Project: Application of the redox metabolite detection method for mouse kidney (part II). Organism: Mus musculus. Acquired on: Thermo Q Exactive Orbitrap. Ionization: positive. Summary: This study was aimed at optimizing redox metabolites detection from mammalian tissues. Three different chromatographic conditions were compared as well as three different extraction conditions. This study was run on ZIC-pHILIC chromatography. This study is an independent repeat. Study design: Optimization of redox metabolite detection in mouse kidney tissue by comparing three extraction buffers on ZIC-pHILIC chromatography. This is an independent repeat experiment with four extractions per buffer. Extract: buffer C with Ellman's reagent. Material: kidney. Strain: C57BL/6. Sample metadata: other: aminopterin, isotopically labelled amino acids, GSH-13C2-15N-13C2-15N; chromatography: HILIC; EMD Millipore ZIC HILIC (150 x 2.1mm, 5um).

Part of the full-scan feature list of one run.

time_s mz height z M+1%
291 193.083 1.3e5 - -
291 630.050 1.3e5 - -
291 226.180 1.1e5 - -
291 230.140 1.0e5 - -
291 168.011 1.0e5 - -
291 238.038 9.6e4 - -
291 227.085 8.7e4 - -
291 617.179 7.7e4 - -
291 97.991 7.5e4 - -
291 370.036 6.8e4 - -
291 154.097 6.0e4 - -
292 166.079 4.8e5 - -
292 241.154 4.2e5 1 18
292 271.038 3.1e5 - -
292 168.093 2.3e5 - -
292 157.061 1.8e5 - -
292 236.113 9.3e4 - -
292 168.123 6.0e4 - -
294 181.053 1.8e5 - -
294 91.054 8.1e4 - -
294 77.039 7.2e4 - -
295 149.060 4.1e5 - -
295 175.111 4.1e5 - -
295 103.054 3.8e5 - -
295 318.191 3.5e5 - -
295 323.031 2.4e5 - -
295 255.116 1.6e5 - -
295 267.059 1.3e5 - -
295 338.034 1.1e5 - -
295 519.115 1.0e5 - -
295 322.295 6.9e4 - -
295 233.175 5.8e4 - -
297 413.138 3.7e5 - -
297 205.097 2.7e5 - -
297 167.083 2.5e5 - -
297 283.129 1.3e5 - -
297 349.051 8.0e4 - -
297 302.171 7.1e4 - -
297 278.117 7.0e4 - -
297 232.170 6.6e4 - -
298 255.145 2.6e5 - -
298 371.032 2.1e5 - -
298 247.092 1.5e5 - -
298 303.054 1.2e5 - -
298 235.913 1.1e5 - -
298 122.027 1.0e5 - -
298 128.101 9.7e4 - -
298 74.098 7.3e4 - -
300 201.087 7.9e5 1 13
300 229.155 7.5e5 - -
300 289.176 3.5e5 - -
300 125.071 3.5e5 - -
300 338.087 2.9e5 - -
300 169.122 9.0e4 - -
300 449.010 8.6e4 - -
300 144.138 8.0e4 - -
300 342.169 7.6e4 - -
300 169.134 6.8e4 - -
300 105.954 6.5e4 - -
301 331.002 4.3e5 - -
301 172.133 3.4e5 - -
301 544.458 3.3e5 - -
301 413.124 1.8e5 - -
301 158.111 1.2e5 - -
301 366.131 1.0e5 - -
301 113.060 9.3e4 - -
303 420.332 8.3e5 - -
303 308.118 7.3e5 2 29
303 312.152 6.6e5 - -
303 284.197 5.0e5 - -
303 391.284 3.8e5 - -
303 852.889 1.7e5 - -
303 838.914 1.4e5 - -
303 902.816 1.2e5 - -
303 685.013 1.2e5 - -
303 117.091 1.1e5 - -
303 214.071 8.1e4 - -
303 115.075 6.4e4 - -
303 250.104 6.4e4 - -
304 137.038 4.4e5 - -
304 276.180 3.8e5 - -
304 555.001 3.1e5 - -
304 353.121 2.4e5 - -
304 246.110 1.6e5 - -
304 464.374 1.6e5 - -
304 301.139 1.2e5 - -
304 230.158 1.2e5 - -
304 344.139 1.2e5 - -
304 139.123 1.1e5 - -
304 237.106 1.1e5 - -
304 330.060 1.1e5 - -
304 245.059 8.3e4 - -
304 173.165 7.9e4 - -
305 130.086 4.3e5 - -
305 311.147 1.3e5 - -
305 415.042 1.1e5 - -
305 224.077 9.6e4 - -
305 343.135 7.8e4 - -
305 116.107 7.7e4 - -
307 102.055 3.4e5 - -
307 149.064 2.4e5 - -
307 117.102 1.2e5 - -
307 545.461 1.2e5 - -
307 183.078 1.1e5 - -
307 223.034 1.0e5 - -
307 205.133 1.0e5 - -
307 114.055 9.5e4 - -
307 399.347 9.0e4 - -
307 161.064 7.8e4 - -
308 437.088 8.2e5 1 19
308 284.099 3.0e5 - -
308 139.098 2.6e5 - -
308 247.129 2.5e5 - -
308 428.077 1.7e5 - -
308 253.118 1.4e5 - -
308 303.191 1.4e5 - -
308 241.992 1.2e5 - -
308 429.070 1.1e5 - -
308 187.108 1.0e5 - -
308 371.315 8.3e4 - -
308 246.170 7.5e4 - -
308 174.040 6.7e4 - -
308 229.199 6.1e4 - -
310 210.135 2.4e5 - -
310 130.123 2.0e5 - -
310 171.138 1.9e5 - -
310 304.175 1.5e5 - -
310 272.149 1.0e5 - -
310 342.104 1.0e5 - -
310 307.151 9.6e4 - -
310 408.273 8.5e4 - -
311 119.035 5.9e5 - -
311 374.063 1.1e5 - -
311 186.197 1.1e5 - -
311 273.119 7.8e4 - -
311 128.070 7.3e4 - -
311 123.117 5.8e4 - -
313 137.036 4.8e5 - -
313 137.058 3.7e5 - -
313 183.101 3.6e5 - -
313 360.202 3.1e5 - -
313 274.081 1.8e5 - -
313 214.180 9.9e4 - -
313 137.266 9.8e4 - -
313 115.123 9.0e4 - -
313 532.385 8.7e4 - -
313 131.118 8.5e4 - -
313 136.827 8.2e4 - -
313 250.188 7.5e4 - -
313 252.997 7.5e4 - -
313 73.065 6.7e4 - -
313 212.149 6.0e4 - -
314 120.066 6.1e5 - -
314 137.090 5.2e5 - -
314 201.052 4.7e5 - -
314 88.076 4.5e5 - -
314 436.342 2.2e5 - -
314 404.142 2.0e5 - -
314 172.152 1.8e5 - -
314 143.154 1.5e5 - -
314 341.157 1.1e5 - -
314 154.072 1.1e5 - -
314 172.170 1.1e5 - -
314 136.038 1.0e5 - -
314 255.134 1.0e5 - -
314 213.123 9.5e4 - -
314 456.917 9.4e4 - -
314 112.039 7.4e4 - -
314 118.069 7.3e4 - -
314 421.322 7.1e4 - -
316 139.050 7.9e5 - -
316 255.091 6.7e5 - -
316 119.035 5.4e5 - -
316 137.002 5.1e5 - -
316 440.943 3.1e5 - -
316 110.035 1.8e5 - -
316 209.154 1.4e5 - -
316 576.981 1.1e5 - -
316 180.159 1.1e5 - -
316 116.053 1.1e5 - -
316 234.185 1.0e5 - -
316 168.123 8.3e4 - -
316 492.404 8.0e4 - -
316 115.075 7.3e4 - -
316 341.086 6.7e4 - -
316 272.100 5.8e4 - -
317 311.040 2.7e5 - -
317 239.994 2.3e5 - -
317 137.033 2.1e5 - -
317 137.060 1.8e5 - -
317 89.071 1.4e5 - -
317 296.063 1.1e5 - -
317 160.120 9.0e4 - -
317 371.101 7.9e4 - -
317 211.169 7.7e4 - -
319 137.056 3.0e5 - -
319 225.109 1.6e5 - -
319 169.097 1.1e5 - -
319 98.984 7.3e4 - -
319 223.034 6.7e4 - -
319 278.269 6.3e4 - -
319 142.122 5.9e4 - -
319 115.112 5.7e4 - -
320 181.010 1.3e5 - -
320 145.170 9.9e4 - -
320 195.076 8.7e4 - -
320 252.159 8.2e4 - -
320 129.091 6.7e4 - -
322 197.078 1.5e5 - -
322 185.165 1.0e5 - -
322 236.150 8.7e4 - -
322 244.111 8.4e4 - -
323 160.025 1.6e5 - -
323 283.038 8.3e4 - -
323 232.169 6.9e4 - -
323 340.267 6.7e4 - -
324 129.066 2.1e5 - -
324 200.128 2.0e5 - -
324 178.086 2.0e5 - -
324 320.207 1.2e5 - -
324 611.184 8.5e4 - -
324 157.134 8.1e4 - -
324 125.096 7.3e4 - -
326 117.139 1.5e5 - -
326 226.097 8.8e4 - -
326 337.004 8.3e4 - -
326 229.235 6.5e4 - -
326 90.091 6.5e4 - -
326 417.040 6.1e4 - -
327 340.082 4.9e5 - -
327 256.097 2.4e5 - -
327 335.006 2.2e5 - -
327 111.055 2.0e5 - -
327 144.096 2.0e5 - -
327 407.269 1.9e5 - -
327 200.092 1.0e5 - -
327 457.080 9.6e4 - -
327 448.290 8.2e4 - -
327 147.080 7.0e4 - -
327 317.150 6.6e4 - -
327 437.345 6.5e4 - -
327 72.081 5.9e4 - -
327 166.097 5.9e4 - -
329 275.157 2.5e5 - -
329 132.095 1.3e5 - -
329 322.295 7.9e4 - -
329 84.081 7.8e4 - -
329 217.154 7.8e4 - -
330 209.092 7.9e4 - -
330 338.161 7.1e4 - -
332 159.076 1.7e5 - -
332 132.106 1.4e5 - -
332 303.071 9.5e4 - -
332 144.056 8.9e4 - -
332 630.493 6.0e4 - -
333 244.129 1.2e5 - -
333 132.109 9.1e4 - -
333 814.686 7.8e4 - -
333 287.221 6.6e4 - -
333 384.068 5.7e4 - -
335 321.042 4.4e5 - -
335 145.099 1.8e5 - -
335 133.099 8.9e4 - -
335 252.159 6.5e4 - -
335 101.060 6.3e4 - -
335 261.121 6.1e4 - -
336 212.113 5.9e5 - -
336 229.118 3.8e5 - -
336 217.068 3.8e5 - -
336 528.246 2.0e5 - -
336 370.233 1.8e5 - -
336 92.110 1.8e5 - -
336 335.138 1.6e5 - -
336 399.019 1.1e5 - -
336 320.045 1.1e5 - -
336 205.082 1.0e5 - -
336 200.184 9.5e4 - -
336 138.116 9.4e4 - -
336 419.133 9.1e4 - -
336 337.016 8.8e4 - -
336 127.039 7.9e4 - -
336 120.089 6.4e4 - -
336 232.081 5.8e4 - -
336 425.301 5.7e4 - -
338 144.097 2.6e5 - -
338 558.220 2.0e5 - -
338 226.118 1.7e5 - -
338 676.209 1.6e5 - -
338 264.170 1.0e5 - -
338 157.122 9.4e4 - -
338 635.022 8.9e4 - -
338 234.134 8.6e4 - -
338 684.202 8.1e4 - -
338 310.130 7.3e4 - -
338 123.117 5.9e4 - -
339 442.209 2.8e5 - -
339 219.170 2.7e5 - -
339 233.915 1.3e5 - -
339 234.077 1.1e5 - -
339 557.224 9.1e4 - -
339 489.397 7.4e4 - -
339 371.101 5.6e4 - -
341 226.025 6.2e5 - -
341 184.058 5.8e5 - -
341 119.086 5.7e5 - -
341 144.065 3.8e5 - -
341 316.086 3.5e5 - -
341 121.028 3.4e5 - -
341 414.178 2.7e5 - -
341 196.060 2.5e5 - -
341 228.098 2.0e5 - -
341 241.999 1.9e5 - -
341 344.118 1.8e5 - -
341 427.109 1.8e5 - -
341 155.082 1.4e5 - -
341 275.087 1.1e5 - -
341 413.181 8.0e4 - -
341 746.605 5.8e4 - -
342 216.098 1.1e5 - -
342 294.227 1.1e5 - -
342 315.090 8.1e4 - -
342 618.181 7.3e4 - -
342 576.410 6.8e4 - -
344 418.961 6.3e5 - -
344 814.934 5.7e5 - -
344 231.097 4.7e5 - -
344 220.118 4.5e5 - -
344 85.028 3.7e5 - -
344 162.021 3.3e5 - -
344 416.001 3.1e5 - -
344 351.095 2.4e5 - -
344 230.096 1.2e5 - -
344 101.017 9.9e4 - -
344 233.174 8.2e4 - -
344 289.176 6.1e4 - -
346 409.183 1.4e5 - -
346 75.031 1.0e5 - -
348 202.119 5.9e5 - -
348 162.133 3.8e5 - -
348 777.245 3.1e5 - -
348 204.202 2.7e5 - -
348 152.071 1.7e5 - -
348 251.000 1.2e5 - -
348 142.086 1.2e5 - -
348 269.124 9.6e4 - -
349 162.085 8.3e5 - -
349 137.040 6.8e5 - -
349 162.065 4.7e5 - -
349 204.107 3.5e5 - -
349 162.089 3.0e5 - -
349 339.264 2.5e5 - -
349 207.159 2.2e5 - -
349 434.334 1.8e5 - -
349 249.101 1.7e5 - -
349 395.044 1.2e5 - -
349 137.059 1.1e5 - -
349 172.060 1.0e5 - -
349 112.050 9.5e4 - -
351 119.085 5.3e5 - -
351 372.065 2.4e5 - -
351 193.143 1.3e5 - -
351 120.056 1.2e5 - -
352 186.112 6.5e5 - -
352 205.121 6.0e5 - -
352 146.053 4.5e5 - -
352 251.185 1.9e5 - -
352 534.131 1.9e5 - -
354 709.023 2.8e5 - -
354 561.156 2.6e5 - -
354 415.266 2.2e5 - -
354 567.136 2.0e5 - -
354 91.769 1.0e5 - -
355 85.028 6.0e5 - -
355 100.112 4.0e5 - -
355 102.091 2.2e5 - -
355 282.221 1.8e5 - -
357 206.040 5.0e5 - -
357 174.128 3.2e5 - -
357 118.068 2.5e5 - -
357 207.130 2.4e5 - -
357 334.124 2.4e5 - -
357 448.363 1.8e5 - -
358 270.085 7.4e5 - -
358 342.177 5.1e5 - -
358 233.113 4.0e5 - -
358 373.062 3.8e5 - -
358 85.048 2.5e5 - -
358 162.063 2.3e5 - -
358 106.086 2.3e5 - -
358 357.188 2.2e5 - -
358 195.101 2.0e5 - -
358 186.076 1.9e5 - -
358 171.100 1.7e5 - -
360 119.035 3.2e5 - -
360 232.129 2.8e5 - -
361 241.079 2.0e5 - -
361 230.113 1.7e5 - -
363 257.076 5.8e5 - -
363 118.096 5.7e5 - -
363 402.042 4.1e5 - -
